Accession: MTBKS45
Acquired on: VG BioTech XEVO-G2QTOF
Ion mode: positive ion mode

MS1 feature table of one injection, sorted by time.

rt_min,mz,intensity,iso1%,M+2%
13.80,145.927,2.7e2,-,-
13.81,142.961,2.9e2,-,-
13.82,128.951,3.0e2,-,-
13.82,145.930,3.1e2,-,-
13.83,171.149,2.8e2,-,-
13.83,176.971,3.6e2,-,-
13.84,143.956,3.0e2,-,-
13.84,139.962,3.0e2,-,-
13.85,128.951,2.7e2,-,-
13.86,163.944,3.1e2,-,-
13.86,182.985,4.7e2,-,-
13.87,139.964,2.7e2,-,-
13.87,117.936,3.1e2,-,-
13.89,163.939,2.7e2,-,-
13.90,146.937,3.3e2,-,-
13.91,163.941,3.7e2,-,-
13.91,182.984,3.8e2,-,-
13.91,176.974,3.0e2,-,-
13.92,171.149,2.9e2,-,-
13.93,142.961,3.0e2,-,-
13.95,113.964,5.7e2,-,-
13.95,143.960,4.6e2,-,-
13.95,145.931,2.8e2,-,-
13.95,128.953,2.7e2,-,-
13.95,143.957,2.8e2,-,-
13.96,130.967,3.3e2,-,-
13.97,128.951,3.6e2,-,-
13.97,182.984,3.3e2,-,-
13.98,176.969,2.8e2,-,-
13.99,117.934,3.1e2,-,-
14.00,184.988,2.7e2,-,-
14.00,130.966,3.4e2,-,-
14.01,158.004,2.7e2,-,-
14.01,145.930,3.1e2,-,-
14.05,143.962,3.8e2,-,-
14.05,163.937,3.0e2,-,-
14.06,128.952,2.7e2,-,-
14.07,176.972,3.0e2,-,-
14.08,143.960,4.5e2,-,-
14.08,163.940,5.7e2,-,-
14.08,182.984,2.9e2,-,-
14.08,118.944,4.0e2,-,-
14.09,117.935,3.7e2,-,-
14.10,145.954,3.2e2,-,-
14.10,159.965,4.0e2,-,-
14.10,184.987,2.9e2,-,-
14.11,186.956,6.5e2,-,-
14.11,130.967,3.5e2,-,-
14.11,118.944,3.4e2,-,-
14.12,113.966,3.5e2,-,-
14.12,158.003,2.8e2,-,-
14.13,176.970,2.7e2,-,-
14.13,143.959,3.5e2,-,-
14.14,118.942,5.1e2,-,-
14.14,130.966,4.1e2,-,-
14.14,145.928,3.1e2,-,-
14.15,184.985,3.5e2,-,-
14.16,145.932,3.0e2,-,-
14.16,130.969,2.8e2,-,-
14.17,176.970,3.5e2,-,-
14.17,182.986,3.5e2,22,-
14.19,117.936,3.4e2,-,-
14.19,113.965,3.4e2,-,-
14.20,186.958,6.4e2,-,-
14.20,176.970,3.0e2,-,-
14.21,145.931,4.1e2,-,-
14.21,130.966,4.2e2,-,-
14.23,176.971,4.4e2,14,-
14.23,117.936,3.2e2,-,-
14.25,113.963,3.8e2,-,-
14.26,143.959,4.4e2,-,-
14.26,186.955,5.3e2,-,-
14.26,117.935,3.4e2,-,-
14.26,176.973,3.2e2,-,-
14.26,163.937,2.8e2,-,-
14.28,117.935,3.5e2,-,-
14.31,128.951,4.2e2,-,-
14.32,130.966,4.0e2,-,-
14.32,145.929,3.3e2,-,-
14.33,128.949,3.3e2,-,-
14.33,113.966,3.2e2,-,-
14.34,204.967,2.8e2,-,-
14.35,113.964,2.9e2,-,-
14.35,145.932,3.0e2,-,-
14.36,118.942,3.5e2,-,-
14.37,145.929,4.2e2,-,-
14.37,130.964,3.2e2,-,-
14.38,117.937,3.4e2,-,-
14.38,163.942,4.7e2,-,-
14.38,176.972,3.2e2,-,-
14.39,130.967,3.6e2,-,-
14.41,176.969,2.8e2,-,-
14.42,118.941,2.8e2,-,-
14.42,130.966,4.2e2,-,-
14.42,163.942,3.0e2,-,-
14.42,113.964,3.6e2,-,-
14.43,186.958,5.4e2,-,-
14.44,139.964,2.8e2,-,-
14.45,176.972,2.8e2,-,-
14.45,143.959,3.5e2,10,51
